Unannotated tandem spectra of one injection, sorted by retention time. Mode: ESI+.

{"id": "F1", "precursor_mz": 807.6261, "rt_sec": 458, "mz": [184.0722,369.3483,624.5629,732.6043,748.5571,772.6167,807.6309], "i": [15.0,2.0,3.7,2.1,6.1,100.0,34.8]}

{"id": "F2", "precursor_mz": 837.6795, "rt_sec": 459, "mz": [184.0720,185.0759,624.5651,654.5481,732.5983,748.5568,772.6153,778.5456,807.6302,837.6762], "i": [26.9,1.2,12.4,1.5,1.6,21.6,100.0,2.1,94.6,48.8]}

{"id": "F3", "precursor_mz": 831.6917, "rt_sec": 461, "mz": [184.0725,383.1399,439.2028,495.2647,551.3266,607.3884,663.4505,773.6414,813.6752,831.6913], "i": [28.7,1.5,5.8,21.0,17.2,18.7,38.8,3.6,1.0,100.0]}

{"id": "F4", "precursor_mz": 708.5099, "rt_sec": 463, "mz": [369.3506,383.3303,551.3243,575.5009,607.3875,610.5426,660.5505,663.4515,677.5468,708.5109], "i": [21.8,100.0,3.7,14.6,4.1,2.7,3.6,11.5,38.1,24.3]}

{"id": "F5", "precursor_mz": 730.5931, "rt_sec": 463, "mz": [353.2294,367.3349,369.3514,370.3561,580.5365,677.5499,697.5721,714.6005,721.5703,730.5958], "i": [3.1,10.8,100.0,3.8,5.6,2.4,2.5,10.1,52.2,43.2]}

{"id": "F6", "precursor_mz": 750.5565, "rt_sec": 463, "mz": [88.1132,367.3354,369.3511,370.3547,580.5349,714.5962,721.5020,721.5717,730.5943,750.5536], "i": [4.8,10.3,100.0,3.2,4.4,5.0,17.7,33.7,39.6,36.4]}

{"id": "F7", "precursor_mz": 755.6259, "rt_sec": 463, "mz": [59.0630,367.3351,369.3514,370.3520,714.6003,721.5079,721.5710,730.5948,750.5571,755.6177], "i": [6.7,9.9,100.0,29.3,8.9,21.7,35.4,52.9,61.7,63.7]}

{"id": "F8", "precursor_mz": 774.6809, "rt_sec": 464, "mz": [184.0735,185.0756,369.3495,755.6342,756.6410], "i": [100.0,7.2,1.3,2.3,1.3]}

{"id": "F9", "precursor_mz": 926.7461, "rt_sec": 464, "mz": [184.0728,799.6619,814.6298,891.7043], "i": [20.4,6.3,100.0,4.8]}

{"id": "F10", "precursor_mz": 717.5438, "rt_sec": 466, "mz": [184.0728,349.1978,369.3508,370.3547,371.3578,582.4941,663.4510,693.5411,710.5714,717.5414], "i": [2.8,6.2,74.6,62.5,2.9,4.1,8.4,4.1,20.9,100.0]}

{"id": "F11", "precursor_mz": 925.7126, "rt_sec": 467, "mz": [349.1977,369.3494,370.3534,710.5734,717.5388,717.6149,837.6142,907.6953,908.7015,925.7018], "i": [3.3,17.8,25.9,2.2,60.2,13.8,5.0,4.8,4.4,100.0]}

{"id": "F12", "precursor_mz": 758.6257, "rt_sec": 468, "mz": [184.0727,351.2127,369.3514,370.3544,601.5165,636.5552,663.5732,688.5848,701.5479,719.5563], "i": [41.2,5.8,14.0,2.7,14.1,4.2,1.7,4.2,1.7,100.0]}

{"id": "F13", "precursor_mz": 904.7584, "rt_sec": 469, "mz": [184.0731,575.4962,595.4710,613.4776,719.5568,758.5687,769.6313,851.7116,869.7151,904.7535], "i": [3.2,2.5,11.0,4.4,7.1,33.7,2.2,100.0,23.7,17.3]}

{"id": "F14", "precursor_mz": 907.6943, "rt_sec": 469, "mz": [575.4957,595.4689,612.4670,613.4757,758.5667,851.7101,854.7232,869.7147,904.7498,907.6984], "i": [1.8,6.9,1.1,3.1,3.5,61.5,7.2,13.6,9.9,100.0]}

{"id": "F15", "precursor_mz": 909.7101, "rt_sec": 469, "mz": [595.4704,613.4745,851.7100,854.7236,869.7159,904.7551,907.6986,909.7115], "i": [1.2,2.0,13.9,6.6,3.6,2.5,89.0,100.0]}

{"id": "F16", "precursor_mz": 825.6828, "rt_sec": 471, "mz": [184.0721,369.3495,375.2114,701.5562,712.5850,719.5588,736.5901,743.5544,743.6268,825.6760], "i": [32.4,18.0,2.1,1.5,10.6,1.3,15.6,43.1,5.0,100.0]}

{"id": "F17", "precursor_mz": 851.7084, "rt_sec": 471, "mz": [184.0721,369.3515,595.4669,712.5815,736.5947,743.5564,743.6320,824.6505,825.6745,851.7075], "i": [16.8,4.9,7.4,4.8,6.0,18.0,1.7,21.0,100.0,77.9]}

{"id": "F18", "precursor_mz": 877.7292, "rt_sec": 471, "mz": [184.0724,521.4329,595.4697,712.5957,736.5873,743.5566,824.6495,825.6763,851.7083,877.7249], "i": [3.1,2.4,15.6,2.0,2.5,8.9,10.5,51.7,100.0,86.6]}

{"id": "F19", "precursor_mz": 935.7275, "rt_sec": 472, "mz": [521.4368,595.4706,639.4933,743.5548,824.6480,825.6776,851.6265,851.7065,877.7249,935.7290], "i": [0.8,4.3,0.7,1.7,2.3,10.9,1.0,21.9,50.1,100.0]}

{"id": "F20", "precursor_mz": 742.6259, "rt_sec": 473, "mz": [317.2105,335.2189,367.3344,369.3509,663.5698,679.5679,698.5997,703.5634,738.6031,742.6275], "i": [5.3,4.7,21.3,100.0,4.1,3.7,5.1,6.4,37.5,16.2]}

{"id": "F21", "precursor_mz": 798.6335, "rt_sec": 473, "mz": [184.0721,367.3333,369.3505,370.3541,698.6064,703.5654,738.6009,742.5498,742.6257,798.6349], "i": [31.5,20.4,92.7,5.3,7.3,5.7,44.6,23.0,21.9,100.0]}

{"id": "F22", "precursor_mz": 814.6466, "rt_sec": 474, "mz": [124.9987,184.0730,185.0754,795.6696,796.6735,812.0688], "i": [1.1,100.0,8.8,1.3,3.0,2.8]}

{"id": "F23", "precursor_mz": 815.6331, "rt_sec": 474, "mz": [184.0735,185.0762,186.0773,796.6738,797.6736,813.6761], "i": [100.0,15.7,3.6,2.3,1.6,1.8]}

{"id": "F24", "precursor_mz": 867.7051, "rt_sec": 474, "mz": [184.0725,611.4672,638.5841,762.5798,814.6306,814.6855,815.6166,815.6866,821.6454,867.7019], "i": [9.5,4.8,4.8,8.3,3.7,13.7,7.6,100.0,39.5,20.2]}

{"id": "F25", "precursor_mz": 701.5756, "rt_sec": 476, "mz": [290.2108,308.2210,317.2076,369.3499,370.3524,565.4569,582.4872,625.5191,660.5479,676.5618], "i": [5.8,47.5,3.5,51.4,7.4,2.6,5.3,2.8,16.6,100.0]}

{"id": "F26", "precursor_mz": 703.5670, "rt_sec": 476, "mz": [184.0723,308.2213,317.2088,335.2193,369.3505,370.3542,660.5544,676.5632,701.5468,703.5629], "i": [9.3,14.3,6.6,4.6,38.8,4.2,8.3,46.8,94.6,100.0]}

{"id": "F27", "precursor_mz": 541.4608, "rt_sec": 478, "mz": [135.1203,136.1172,147.1143,151.1471,175.1444,216.9744,264.2718,369.3557,370.3520,370.3752], "i": [29.5,12.7,30.8,6.7,14.4,5.3,8.8,100.0,20.9,27.9]}

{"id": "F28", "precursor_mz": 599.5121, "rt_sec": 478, "mz": [59.0628,147.1147,161.1310,243.2071,368.1703,369.3503,541.4761,551.4987,570.4835,599.5116], "i": [75.0,6.9,4.0,3.5,3.4,100.0,5.6,13.6,17.5,38.8]}

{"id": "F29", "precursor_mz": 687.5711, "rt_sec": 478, "mz": [147.1155,161.1324,243.2107,369.3499,370.3528,541.4728,551.5013,570.4871,599.5135,687.5704], "i": [3.1,4.3,3.1,100.0,3.8,3.3,7.9,15.3,45.0,9.9]}

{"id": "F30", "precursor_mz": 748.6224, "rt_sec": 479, "mz": [184.0721,369.3499,370.3539,599.5118,607.5631,669.5579,687.5638,722.6004,733.5709,748.6142], "i": [27.2,100.0,3.9,9.9,14.9,7.7,8.6,33.4,39.0,80.3]}

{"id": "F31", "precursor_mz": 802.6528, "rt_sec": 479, "mz": [184.0719,369.3495,599.5123,607.5591,669.5545,687.5681,722.6036,733.5278,733.5747,748.6141], "i": [53.0,75.1,6.3,19.6,9.0,8.4,22.5,8.2,22.8,100.0]}

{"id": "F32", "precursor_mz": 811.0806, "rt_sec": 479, "mz": [184.0725,369.3506,626.5804,722.6035,733.5804,748.6149,750.5731,751.5729,792.6671,802.6307], "i": [26.3,16.1,56.1,13.0,9.0,50.7,100.0,11.5,11.2,71.4]}

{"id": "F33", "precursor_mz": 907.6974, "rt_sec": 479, "mz": [652.5972,750.5720,776.5862,802.6370,809.6441,810.6520,811.6607,835.6625,854.7273,907.6922], "i": [14.5,4.9,25.4,2.6,24.3,4.4,4.1,100.0,4.4,30.3]}

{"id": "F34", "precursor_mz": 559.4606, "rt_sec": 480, "mz": [135.1163,147.1163,161.1321,175.1478,215.1789,243.2097,287.2732,369.3511,370.3547,542.4606], "i": [1.6,3.3,3.3,1.7,1.4,1.8,1.3,65.3,100.0,1.7]}

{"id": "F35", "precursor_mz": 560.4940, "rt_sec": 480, "mz": [135.1165,147.1158,149.1313,161.1319,162.1351,175.1467,369.3503,370.3540,371.3574,560.4916], "i": [1.8,3.3,1.7,2.8,2.2,1.9,35.9,100.0,41.0,9.2]}

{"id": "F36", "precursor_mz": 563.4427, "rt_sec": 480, "mz": [161.1316,162.1339,195.0984,369.3501,370.3535,371.3573,559.4870,560.4917,561.6420,563.4413], "i": [1.4,1.4,9.9,21.3,60.8,42.7,4.6,7.5,1.6,100.0]}

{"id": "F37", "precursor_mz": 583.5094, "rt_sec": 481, "mz": [195.0982,243.2132,257.2273,369.3494,370.3537,371.3571,523.4474,559.4884,560.4940,563.4402], "i": [8.9,1.4,1.3,27.3,29.9,22.8,1.9,2.9,5.1,100.0]}

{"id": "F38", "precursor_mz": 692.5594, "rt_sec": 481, "mz": [307.1889,313.2727,339.2869,369.3495,563.4388,577.5162,586.5125,612.5544,628.5645,692.5563], "i": [13.2,22.2,19.6,41.4,16.2,100.0,13.8,19.7,5.3,19.7]}

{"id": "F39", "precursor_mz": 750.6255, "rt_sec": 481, "mz": [307.1906,313.2725,339.2891,369.3490,563.4400,577.5156,586.5143,612.5508,692.5536,750.6286], "i": [21.6,20.9,21.4,84.4,18.7,100.0,13.6,19.7,30.3,47.3]}

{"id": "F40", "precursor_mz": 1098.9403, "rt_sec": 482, "mz": [369.3510,541.4583,558.4861,563.4395,577.5175,586.5157,612.5524,692.5589,750.6227,1098.9348], "i": [100.0,3.6,47.9,1.7,9.9,1.3,1.8,2.8,9.1,17.8]}

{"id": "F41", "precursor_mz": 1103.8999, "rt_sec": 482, "mz": [369.3506,541.4573,558.4852,563.4410,577.5157,750.6208,1098.9329,1103.8916], "i": [41.7,1.3,22.0,100.0,1.5,1.4,14.0,53.4]}

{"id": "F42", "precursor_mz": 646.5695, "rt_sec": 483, "mz": [236.2351,237.2388,254.2468,264.2661,369.3489,370.3535,558.5522,576.5691,577.5703,595.5832], "i": [22.8,4.8,4.5,5.2,100.0,59.4,4.3,27.8,14.8,4.9]}

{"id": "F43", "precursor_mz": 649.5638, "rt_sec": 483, "mz": [236.2360,281.2215,369.3500,370.3533,576.5693,577.5720,595.5844,628.5995,646.5679,649.5610], "i": [17.9,7.6,100.0,55.6,32.2,15.4,5.8,9.7,24.0,99.9]}

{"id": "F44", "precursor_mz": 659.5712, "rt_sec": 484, "mz": [59.0624,281.2217,369.3493,370.3534,576.5640,577.5750,594.5714,646.5701,649.5627,659.5665], "i": [13.6,7.4,55.4,17.7,14.8,6.3,6.3,5.9,100.0,23.9]}

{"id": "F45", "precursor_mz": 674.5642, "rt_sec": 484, "mz": [281.2213,291.1953,369.3496,370.3541,576.5674,577.5728,579.4726,646.5702,649.5629,659.5620], "i": [5.9,5.8,89.6,19.4,15.0,6.3,5.9,7.9,100.0,38.8]}

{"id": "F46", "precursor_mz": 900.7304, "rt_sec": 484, "mz": [277.2145,369.3502,437.3225,589.4794,627.4602,649.5623,719.5588,736.5890,883.6979,900.7224], "i": [10.9,65.9,8.0,31.9,23.7,11.8,11.4,63.6,100.0,90.4]}

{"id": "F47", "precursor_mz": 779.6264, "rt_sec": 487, "mz": [59.0628,317.2105,360.0275,369.3511,430.0903,661.5546,679.5638,685.2015,685.5541,779.6298], "i": [8.8,7.7,3.0,41.6,4.1,8.2,4.9,29.4,30.6,100.0]}

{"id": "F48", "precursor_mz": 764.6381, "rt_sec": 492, "mz": [369.3511,465.3563,467.3732,491.3720,493.3892,575.5009,643.5305,661.5538,696.5904,764.6327], "i": [50.5,8.7,9.3,15.6,8.3,13.0,7.3,10.5,76.7,100.0]}

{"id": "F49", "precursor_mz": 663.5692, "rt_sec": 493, "mz": [149.0590,163.1114,367.3375,369.3503,419.3496,475.4124,531.4689,548.5017,645.5527,663.5701], "i": [11.9,6.2,10.4,21.0,83.6,100.0,8.7,52.5,16.1,23.1]}

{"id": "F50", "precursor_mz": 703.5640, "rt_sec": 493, "mz": [184.0721,367.3350,369.3513,385.3452,419.3515,475.4109,548.5011,645.5580,663.5709,703.5610], "i": [11.9,11.3,31.5,9.4,62.4,75.6,47.4,11.6,30.0,100.0]}

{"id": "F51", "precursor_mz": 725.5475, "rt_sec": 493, "mz": [184.0725,369.3501,370.3535,419.3513,475.4120,548.5015,645.5577,663.5648,703.5596,725.5457], "i": [7.8,31.8,8.8,30.7,32.7,19.7,8.0,14.7,100.0,37.1]}

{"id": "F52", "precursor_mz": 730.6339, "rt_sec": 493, "mz": [369.3511,370.3546,419.3492,475.4118,548.5037,645.5625,663.5676,703.5624,725.5444,725.6119], "i": [90.7,16.1,23.0,24.5,20.7,12.0,19.4,100.0,74.2,23.8]}

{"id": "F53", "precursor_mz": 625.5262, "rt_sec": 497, "mz": [59.0616,233.2265,369.3510,370.3542,578.5836,584.4984,589.4531,596.4982,596.5894,625.5322], "i": [5.1,3.0,100.0,2.8,3.4,11.7,22.7,6.8,3.9,8.2]}

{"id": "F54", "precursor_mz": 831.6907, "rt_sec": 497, "mz": [184.0729,369.3506,370.3575,584.5002,589.4561,596.5017,596.5965,625.5333,669.6688,831.6867], "i": [19.1,100.0,3.8,13.1,27.1,8.3,3.3,14.8,7.8,70.0]}

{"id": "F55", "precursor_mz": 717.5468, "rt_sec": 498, "mz": [333.2029,369.3504,370.3540,371.3557,677.5474,694.5764,700.5397,700.5796,700.6085,701.5445], "i": [13.0,59.7,21.0,6.8,4.2,10.3,15.4,3.9,6.0,100.0]}

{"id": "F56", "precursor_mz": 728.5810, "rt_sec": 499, "mz": [333.2038,351.2125,367.3359,369.3513,370.3532,700.5344,701.5464,717.5388,719.5562,728.5731], "i": [1.6,6.9,2.2,19.8,3.2,2.3,14.7,10.8,100.0,23.3]}

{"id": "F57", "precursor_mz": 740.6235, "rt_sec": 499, "mz": [351.2130,367.3350,369.3514,370.3562,467.3710,701.5463,717.5376,719.5554,728.5717,740.6225], "i": [4.0,3.9,63.3,4.6,6.0,14.3,9.5,100.0,33.1,58.8]}

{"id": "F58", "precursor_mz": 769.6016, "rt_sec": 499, "mz": [369.3508,370.3556,467.3694,701.5484,717.5404,719.5548,728.5726,740.5280,740.6208,769.6085], "i": [73.8,7.7,13.2,16.6,13.5,100.0,34.8,7.0,80.3,35.9]}

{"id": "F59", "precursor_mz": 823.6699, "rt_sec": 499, "mz": [369.3500,640.5961,701.5449,719.5540,728.5758,740.6209,764.5895,769.5976,769.6593,823.6624], "i": [12.9,7.6,2.7,23.3,8.0,18.7,16.6,13.4,4.4,100.0]}

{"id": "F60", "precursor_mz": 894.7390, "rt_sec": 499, "mz": [369.3500,549.4830,640.5966,719.5577,728.5712,740.6215,764.5892,769.6012,823.6625,894.7335], "i": [6.1,6.1,12.4,17.2,4.9,10.0,24.5,9.0,100.0,62.0]}

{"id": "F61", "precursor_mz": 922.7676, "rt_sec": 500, "mz": [549.4865,577.5154,631.4908,719.5701,764.5901,823.6623,869.7177,887.7245,894.7336,922.7627], "i": [9.2,14.7,11.1,13.3,13.5,52.0,11.1,13.1,85.2,100.0]}

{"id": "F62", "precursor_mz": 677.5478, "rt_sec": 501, "mz": [135.1168,149.0216,175.1441,309.2036,369.3513,391.2848,413.2678,436.3435,478.3825,677.5400], "i": [16.2,41.6,9.2,45.4,100.0,19.0,84.5,30.5,28.7,96.8]}

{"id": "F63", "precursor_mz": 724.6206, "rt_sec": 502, "mz": [319.2242,367.3358,369.3501,370.3557,663.5671,687.5670,696.5892,698.6025,722.5919,724.6188], "i": [5.3,13.2,100.0,7.7,8.2,9.9,8.0,21.9,28.3,52.0]}

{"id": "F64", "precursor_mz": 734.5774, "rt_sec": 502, "mz": [367.3362,369.3505,370.3527,663.5638,687.5676,696.5887,698.6024,722.5946,724.6182,734.5677], "i": [10.1,100.0,4.7,5.5,5.5,5.3,14.9,16.9,38.4,30.1]}

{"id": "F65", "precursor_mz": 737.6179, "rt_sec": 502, "mz": [59.0625,367.3353,369.3501,370.3542,663.5637,698.6047,722.5957,724.6183,734.5693,737.6127], "i": [9.9,4.7,100.0,17.1,4.6,10.9,16.7,33.4,37.6,63.2]}

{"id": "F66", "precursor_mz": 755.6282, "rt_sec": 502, "mz": [59.0626,367.3348,369.3502,370.3539,696.5901,698.6022,724.6183,734.5740,737.6130,755.6253], "i": [17.8,4.1,62.6,26.4,3.9,8.4,18.7,21.8,71.5,100.0]}

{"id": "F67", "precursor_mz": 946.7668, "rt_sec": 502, "mz": [184.0726,369.3509,577.5176,734.5724,737.6125,755.6257,876.6849,893.7169,911.7279,946.7689], "i": [13.6,17.9,10.6,9.3,31.2,61.2,100.0,8.8,13.1,92.8]}

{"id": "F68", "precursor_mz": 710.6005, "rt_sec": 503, "mz": [147.1158,277.2141,295.2253,367.3329,369.3498,381.3505,385.3454,529.4600,550.6249,679.5630], "i": [6.0,8.9,10.4,9.8,100.0,8.5,8.1,12.4,93.2,20.6]}

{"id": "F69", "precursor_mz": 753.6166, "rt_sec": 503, "mz": [59.0621,367.3367,369.3509,480.3768,529.4591,550.6269,578.5179,679.5611,710.5693,753.6115], "i": [10.3,6.0,100.0,7.1,7.6,61.0,5.7,14.5,37.6,78.0]}

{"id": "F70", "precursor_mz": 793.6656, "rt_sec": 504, "mz": [369.3505,480.3751,494.3903,550.6253,578.5128,604.5344,679.5640,710.5735,753.6243,793.6714], "i": [93.8,12.0,14.5,65.6,11.0,7.8,15.0,43.2,100.0,83.4]}

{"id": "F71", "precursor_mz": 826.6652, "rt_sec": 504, "mz": [184.0724,369.3513,467.3716,493.3860,494.3907,550.6257,710.5726,753.6190,793.6703,826.6678], "i": [20.3,13.8,9.2,14.9,8.1,11.2,8.5,22.5,36.5,100.0]}

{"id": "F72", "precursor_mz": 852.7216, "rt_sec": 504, "mz": [184.0719,493.3858,523.4698,561.4481,589.4798,693.5629,753.6157,793.6689,817.6898,826.6668], "i": [23.1,12.3,19.2,18.0,12.6,13.5,10.1,16.9,15.7,100.0]}

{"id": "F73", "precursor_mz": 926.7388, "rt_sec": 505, "mz": [523.4705,561.4501,589.4796,627.4606,693.5616,817.6889,826.6638,852.6940,891.7031,909.7115], "i": [14.4,12.4,8.8,19.6,12.2,12.7,28.8,100.0,7.4,10.3]}

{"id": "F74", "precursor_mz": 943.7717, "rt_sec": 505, "mz": [561.4499,603.5302,627.4597,693.5682,817.6827,826.6671,852.6890,891.7025,909.7151,926.7161], "i": [3.5,3.9,16.7,3.4,3.3,8.1,26.8,5.2,9.7,100.0]}

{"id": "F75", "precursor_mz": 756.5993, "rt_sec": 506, "mz": [59.0629,184.0731,369.3510,370.3546,371.3605,579.5339,685.5562,712.5871,730.5952,748.6200], "i": [21.7,9.1,100.0,6.2,5.1,20.0,5.2,34.2,19.4,46.1]}

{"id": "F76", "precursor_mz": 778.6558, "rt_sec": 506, "mz": [369.3517,479.3719,505.3858,579.5328,712.5891,730.5923,748.6158,756.6312,761.6219,778.6466], "i": [59.5,13.9,10.6,11.5,20.5,17.2,24.4,100.0,6.9,51.9]}

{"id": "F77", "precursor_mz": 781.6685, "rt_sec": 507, "mz": [369.3522,479.3701,505.3853,579.5305,712.5842,730.5939,748.6180,756.6293,778.6443,781.6656], "i": [46.4,26.6,13.4,12.3,21.0,15.4,25.1,100.0,67.3,29.1]}

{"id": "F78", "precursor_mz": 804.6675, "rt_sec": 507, "mz": [184.0730,369.3516,479.3712,505.3887,712.5828,748.6237,756.6282,778.6406,781.6724,787.6458], "i": [52.1,54.4,24.8,53.6,21.6,30.5,92.7,100.0,62.8,35.4]}

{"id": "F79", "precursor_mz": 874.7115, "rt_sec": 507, "mz": [184.0731,369.3511,505.3864,748.6216,756.6321,778.6465,781.6682,787.6442,804.6881,874.7135], "i": [28.3,14.4,26.0,12.1,36.4,21.5,16.5,20.0,100.0,20.9]}

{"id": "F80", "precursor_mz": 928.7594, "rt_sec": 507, "mz": [577.5170,627.4601,629.4736,804.6928,874.6868,883.6979,893.7195,900.7171,911.7292,928.7499], "i": [8.1,13.6,10.6,12.2,7.3,9.5,24.7,63.8,25.0,100.0]}

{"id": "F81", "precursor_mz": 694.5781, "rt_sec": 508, "mz": [252.2667,264.2685,282.2777,309.2055,369.3514,579.5304,586.5910,604.6011,622.6116,694.5750], "i": [5.6,66.4,9.3,8.8,75.7,10.2,9.1,100.0,14.9,29.2]}

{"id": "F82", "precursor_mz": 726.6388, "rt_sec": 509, "mz": [263.1245,287.2711,295.2263,351.2128,369.3509,563.4426,631.4645,714.6014,719.5546,726.6364], "i": [1.1,0.7,0.9,1.1,25.8,0.7,3.7,7.1,59.3,100.0]}

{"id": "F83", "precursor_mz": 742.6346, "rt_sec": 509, "mz": [369.3505,631.4691,714.6025,719.5519,726.5447,726.6357,742.6302], "i": [21.5,1.9,5.6,41.1,2.3,100.0,67.7]}

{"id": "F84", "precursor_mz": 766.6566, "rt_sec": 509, "mz": [369.3498,467.3710,493.3880,577.5176,631.4688,714.6011,719.5537,726.6362,742.6317,766.6534], "i": [6.0,27.4,41.9,23.9,1.0,1.6,13.0,31.9,32.3,100.0]}

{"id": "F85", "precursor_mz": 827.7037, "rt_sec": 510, "mz": [184.0720,467.3705,493.3861,577.5156,726.6362,742.6293,766.6516,784.5804,784.6763,827.6946], "i": [35.7,19.8,32.3,21.4,11.5,11.5,57.2,30.9,23.4,100.0]}

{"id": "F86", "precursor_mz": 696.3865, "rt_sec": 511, "mz": [161.1318,277.2152,295.2257,367.3323,369.3504,630.6148,661.5546,663.5673,679.5613,680.5895], "i": [3.0,3.9,7.8,4.1,100.0,7.6,3.2,34.3,3.6,14.1]}

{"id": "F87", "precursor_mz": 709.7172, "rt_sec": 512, "mz": [296.2269,333.2071,369.3487,370.3522,371.3556,372.3585,666.5798,698.6032,701.5447,701.6143], "i": [6.5,6.3,100.0,55.0,64.1,30.1,14.7,9.4,31.9,72.4]}

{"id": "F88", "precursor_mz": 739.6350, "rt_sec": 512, "mz": [59.0629,369.3504,370.3542,371.3581,372.3620,666.5773,698.5997,701.5446,701.6134,739.6324], "i": [18.9,12.1,9.0,5.8,2.7,1.8,1.0,3.7,10.8,100.0]}

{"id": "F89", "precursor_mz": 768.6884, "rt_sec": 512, "mz": [88.1129,369.3504,370.3539,371.3585,372.3629,666.5781,701.5458,701.6119,739.6313,768.6800], "i": [20.0,7.8,5.6,2.8,1.7,1.2,2.2,6.0,100.0,59.3]}

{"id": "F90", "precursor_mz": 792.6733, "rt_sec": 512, "mz": [369.3493,493.3866,519.4017,577.5180,603.5315,701.6141,739.6298,768.6786,775.6413,792.6664], "i": [2.5,68.6,13.8,4.0,21.3,3.3,48.1,47.3,3.9,100.0]}

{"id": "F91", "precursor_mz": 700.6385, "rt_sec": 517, "mz": [147.1169,161.1325,295.2265,296.2300,297.2336,369.3521,370.3560,371.3593,665.5770,681.5954], "i": [2.7,3.0,6.5,7.2,2.9,54.2,100.0,65.2,21.1,5.7]}

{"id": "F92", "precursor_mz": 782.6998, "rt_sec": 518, "mz": [102.1281,161.1321,184.0726,295.2254,369.3510,370.3551,371.3568,665.5776,700.6124,782.6885], "i": [12.5,4.5,11.7,4.4,57.8,92.6,68.0,24.0,100.0,99.6]}

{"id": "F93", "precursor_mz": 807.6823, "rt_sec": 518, "mz": [184.0726,369.3513,370.3545,371.3578,665.5767,700.6132,782.5685,782.6821,790.6639,807.6790], "i": [8.2,18.3,13.6,9.7,7.9,30.6,70.7,100.0,7.2,37.8]}

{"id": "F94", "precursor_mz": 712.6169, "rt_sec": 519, "mz": [335.2186,369.3514,383.3671,550.6259,677.5865,703.5620], "i": [9.1,32.5,3.5,2.2,3.7,100.0]}

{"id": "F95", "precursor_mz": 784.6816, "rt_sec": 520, "mz": [88.1130,184.0727,369.3501,370.3513,703.5609,712.5887,726.6337,737.5360,737.6154,784.6775], "i": [6.8,11.7,10.5,4.7,5.7,2.0,95.1,1.9,100.0,46.3]}

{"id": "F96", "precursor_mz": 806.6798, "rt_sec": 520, "mz": [184.0721,369.3505,507.4037,533.4150,726.6342,737.6149,784.5795,784.6766,789.6583,806.6813], "i": [19.7,11.5,12.8,15.2,86.4,94.7,100.0,95.8,26.4,37.0]}

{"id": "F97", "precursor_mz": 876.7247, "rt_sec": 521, "mz": [549.4848,577.4425,603.4587,605.4739,631.4918,654.6137,778.6044,837.6790,859.7000,876.7211], "i": [18.9,9.7,17.8,10.8,13.2,11.3,23.0,100.0,6.4,77.9]}

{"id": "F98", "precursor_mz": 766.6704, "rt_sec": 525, "mz": [88.1133,321.2423,369.3510,370.3534,395.3629,679.5663,689.5835,696.5945,724.6209,766.6674], "i": [26.1,1.6,38.5,2.9,1.4,2.1,3.4,2.0,74.7,100.0]}

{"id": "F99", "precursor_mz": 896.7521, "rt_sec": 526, "mz": [547.4713,551.5028,571.4705,589.4800,597.4854,724.6238,766.6678,825.6937,860.7285,896.7499], "i": [10.7,10.1,7.8,8.6,9.8,9.1,31.0,100.0,33.8,51.0]}

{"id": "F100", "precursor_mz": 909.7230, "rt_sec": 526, "mz": [551.5012,589.4803,617.5015,618.5068,766.6641,825.6929,860.7281,874.7426,896.7485,909.7155], "i": [13.2,12.0,9.9,9.2,17.9,63.1,19.9,19.9,77.0,100.0]}

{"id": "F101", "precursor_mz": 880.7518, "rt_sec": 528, "mz": [184.0723,549.4825,551.5007,589.4793,721.5945,827.7063,829.7100,845.7171,878.6990,880.7510], "i": [5.8,3.2,29.1,42.2,18.8,5.2,7.9,21.7,65.1,100.0]}

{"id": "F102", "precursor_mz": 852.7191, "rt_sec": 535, "mz": [184.0718,367.3348,369.3505,523.4696,545.4541,561.4489,589.4813,801.6915,817.6887,834.7117], "i": [50.1,18.7,100.0,80.7,15.1,52.4,40.4,28.5,29.9,19.3]}

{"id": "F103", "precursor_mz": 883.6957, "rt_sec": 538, "mz": [549.4874,551.5015,587.4633,605.4752,795.6070,827.7096,843.7044,865.6855,878.7348,883.6964], "i": [6.5,5.4,3.1,14.8,6.5,3.6,4.3,6.1,39.6,100.0]}

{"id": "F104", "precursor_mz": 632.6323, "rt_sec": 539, "mz": [135.1153,145.1017,252.2698,264.2691,282.2830,293.2113,383.3314,614.6320,630.5716,632.6279], "i": [2.5,2.5,6.0,48.7,8.8,2.8,66.0,6.8,2.1,100.0]}

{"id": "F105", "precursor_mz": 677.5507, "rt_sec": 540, "mz": [252.2682,264.2686,282.2786,309.2059,369.3502,602.6238,614.6204,632.6318,650.6409,677.5505], "i": [4.7,55.7,7.8,1.8,7.9,2.6,10.9,100.0,17.8,10.0]}

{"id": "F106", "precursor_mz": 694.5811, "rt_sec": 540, "mz": [264.2686,282.2788,309.2063,369.3516,579.5341,614.6216,632.6315,650.6423,677.5469,694.5770], "i": [34.1,5.7,8.3,40.9,14.0,8.2,100.0,17.1,25.8,7.6]}

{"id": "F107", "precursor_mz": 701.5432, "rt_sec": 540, "mz": [264.2675,333.2032,369.3512,370.3560,579.5311,632.6313,650.6401,677.5470,694.5735,701.5460], "i": [5.3,7.2,21.3,3.9,9.3,33.3,5.4,8.2,4.4,100.0]}

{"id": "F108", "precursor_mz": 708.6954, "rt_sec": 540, "mz": [333.2039,369.3517,370.3530,579.5301,632.6307,677.5501,694.5742,701.5457,701.6210,708.6948], "i": [9.9,14.3,4.2,4.1,17.9,4.7,3.7,100.0,5.2,6.8]}

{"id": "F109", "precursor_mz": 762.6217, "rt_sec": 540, "mz": [184.0730,333.2025,369.3510,579.5351,632.6350,677.5494,701.5449,701.6083,708.6183,708.6932], "i": [16.0,7.1,15.9,3.5,16.8,6.0,100.0,4.6,17.2,10.5]}

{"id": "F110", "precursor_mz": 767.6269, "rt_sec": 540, "mz": [88.1138,184.0738,333.2043,369.3517,632.6329,677.5433,701.5458,708.6189,708.6914,762.5980], "i": [44.5,26.0,6.2,15.1,16.0,4.9,99.6,20.4,7.4,100.0]}

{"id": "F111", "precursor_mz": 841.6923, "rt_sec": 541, "mz": [184.0737,333.2042,369.3521,632.6292,701.5466,708.6190,708.6888,762.5957,767.6708,841.6918], "i": [5.8,2.3,4.9,5.2,31.2,3.6,2.2,28.9,100.0,41.0]}

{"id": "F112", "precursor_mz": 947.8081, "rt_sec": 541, "mz": [59.0630,614.4848,821.6221,891.7024,893.7071,894.7238,906.7720,909.7123,911.7278,947.7964], "i": [1.6,1.9,1.9,1.5,1.4,3.5,2.2,30.4,100.0,35.5]}

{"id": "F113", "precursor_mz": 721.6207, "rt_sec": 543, "mz": [59.0627,335.2205,367.3358,369.3505,370.3527,661.5505,669.5609,686.5642,704.5615,721.6183], "i": [5.8,5.5,5.7,57.5,7.9,26.6,10.2,4.5,100.0,22.9]}

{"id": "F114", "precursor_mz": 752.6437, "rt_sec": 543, "mz": [74.0979,369.3510,370.3565,661.5494,669.5535,686.5491,704.5604,721.5499,721.6120,752.6515], "i": [6.8,58.4,13.9,28.8,6.9,7.1,100.0,6.0,33.3,42.3]}

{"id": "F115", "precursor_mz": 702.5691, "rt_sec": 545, "mz": [317.2076,333.2007,334.2057,367.3339,369.3495,370.3546,646.6431,664.5902,664.6603,685.5511], "i": [7.9,4.5,3.0,3.0,12.4,3.5,14.0,5.4,2.3,100.0]}

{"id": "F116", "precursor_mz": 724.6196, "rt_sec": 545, "mz": [333.2031,334.2057,369.3509,370.3535,397.3829,646.6469,664.5899,685.5505,702.5480,724.6219], "i": [1.7,1.5,11.9,2.2,2.5,2.3,1.3,17.7,37.9,100.0]}

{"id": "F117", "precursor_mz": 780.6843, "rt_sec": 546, "mz": [102.1289,369.3513,685.5547,702.5493,724.6199,737.6164,780.6830], "i": [18.3,2.4,3.2,6.5,32.3,100.0,46.7]}

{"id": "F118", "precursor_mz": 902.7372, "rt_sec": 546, "mz": [575.4998,597.4843,605.4719,629.4758,737.6116,853.7241,867.7190,885.7117,893.7175,902.7464], "i": [5.0,1.2,1.9,3.4,1.3,15.7,5.8,3.0,100.0,44.7]}

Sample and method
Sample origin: Homo sapiens
Study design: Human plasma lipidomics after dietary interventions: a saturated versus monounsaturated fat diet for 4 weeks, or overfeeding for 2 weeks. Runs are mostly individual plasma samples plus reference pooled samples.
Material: plasma
Project: Metabolomics Workbench ST000668 - GNPS - Diet manipulation on the lipidome
